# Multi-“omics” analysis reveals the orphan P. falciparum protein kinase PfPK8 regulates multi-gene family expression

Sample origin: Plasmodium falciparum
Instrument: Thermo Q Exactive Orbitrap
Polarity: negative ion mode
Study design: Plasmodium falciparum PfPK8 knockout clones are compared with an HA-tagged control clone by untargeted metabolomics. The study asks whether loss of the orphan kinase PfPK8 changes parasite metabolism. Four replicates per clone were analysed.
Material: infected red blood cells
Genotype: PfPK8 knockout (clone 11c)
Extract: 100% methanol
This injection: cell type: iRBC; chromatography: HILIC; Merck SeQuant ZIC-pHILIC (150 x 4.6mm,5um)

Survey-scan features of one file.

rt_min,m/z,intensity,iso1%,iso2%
3.94,255.233,6.3e7,18,2
3.94,277.218,2.9e6,24,-
3.94,483.273,1.6e6,25,-
3.94,267.233,1.3e6,18,-
3.94,297.244,7.4e5,-,-
3.94,373.064,7.0e5,20,-
3.94,445.085,7.0e5,46,-
3.96,299.044,9.2e5,23,-
3.96,301.238,6.7e5,30,-
3.98,241.218,2.1e6,18,-
3.98,253.218,2.0e6,23,-
3.98,389.077,7.4e5,-,-
3.98,285.207,6.5e5,-,-
3.99,371.066,3.2e6,35,-
3.99,255.261,1.0e6,19,-
3.99,255.197,7.9e5,21,-
3.99,840.540,6.8e5,-,-
4.01,868.572,9.2e5,48,-
4.01,269.212,7.9e5,-,-
4.01,255.255,7.4e5,-,-
4.02,223.028,4.4e6,-,-
4.04,297.047,5.9e6,26,-
4.04,663.521,1.1e6,-,-
4.04,271.192,8.4e5,23,-
4.04,845.575,7.5e5,-,-
4.04,736.492,7.4e5,-,-
4.04,843.559,6.9e5,-,-
4.04,661.505,6.0e5,-,-
4.05,313.079,3.0e6,-,-
4.05,738.508,1.6e6,-,-
4.05,257.176,1.2e6,15,-
4.05,283.230,6.0e5,24,-
4.08,842.556,1.3e6,-,-
4.08,639.520,8.7e5,40,15
4.08,315.058,7.5e5,29,19
4.10,199.170,1.9e6,16,-
4.10,712.492,1.5e6,42,-
4.10,816.540,1.5e6,46,-
4.10,806.555,7.8e5,51,-
4.10,314.079,7.3e5,-,-
4.11,820.571,9.2e6,46,-
4.11,165.041,3.8e6,-,-
4.11,818.556,3.6e6,46,-
4.11,846.587,2.1e6,46,-
4.11,742.540,1.8e6,46,-
4.11,844.571,1.7e6,-,-
4.11,766.535,1.2e6,41,24
4.11,637.505,1.2e6,41,-
4.11,665.537,1.2e6,49,-
4.11,253.075,1.0e6,-,-
4.11,804.582,6.5e5,54,-
4.13,792.542,2.0e6,49,-
4.13,740.524,1.7e6,44,-
4.13,403.307,1.6e6,28,-
4.13,243.160,1.5e6,20,-
4.13,764.522,1.2e6,50,-
4.13,715.512,8.2e5,-,-
4.18,375.275,1.6e6,-,-
4.18,822.580,1.4e6,25,-
4.19,239.060,7.1e6,-,-
4.19,848.602,2.2e6,51,16
4.19,714.508,1.7e6,-,-
4.19,240.060,1.2e6,-,-
4.19,241.056,7.0e5,17,-
4.19,834.591,6.2e5,-,-
4.21,794.556,1.7e6,44,-
4.21,229.145,1.5e6,15,-
4.21,227.165,5.9e5,17,-
4.25,171.139,1.5e6,12,-
4.30,599.320,9.4e5,-,-
4.32,597.305,5.9e5,30,-
4.33,157.123,3.1e6,11,-
4.33,215.129,1.7e6,14,-
4.38,112.986,1.2e7,-,-
4.48,201.113,1.7e6,14,-
4.50,143.108,1.1e6,10,-
4.54,112.986,1.3e7,3,-
4.54,205.160,7.2e5,-,-
4.70,187.098,1.8e6,11,-
4.76,129.092,6.5e5,-,-
4.76,556.326,5.9e5,31,-
4.78,271.192,6.7e5,15,-
4.78,452.280,5.9e5,22,-
4.80,173.082,1.6e6,11,-
4.80,171.103,8.0e5,-,-
4.81,185.106,4.0e6,16,-
4.81,634.321,3.6e6,34,12
4.81,316.657,2.4e6,29,-
4.81,677.497,2.4e6,42,11
4.81,739.500,1.9e6,-,-
4.81,159.066,1.1e6,5,-
4.81,115.077,9.4e5,-,-
4.81,298.190,9.2e5,36,-
4.81,547.734,8.3e5,49,-
4.81,468.247,8.2e5,22,-
4.81,257.176,6.6e5,-,-
4.81,243.160,6.3e5,-,-
4.81,364.820,5.9e5,51,-
4.83,528.268,1.1e7,25,5
4.83,371.219,6.7e6,21,3
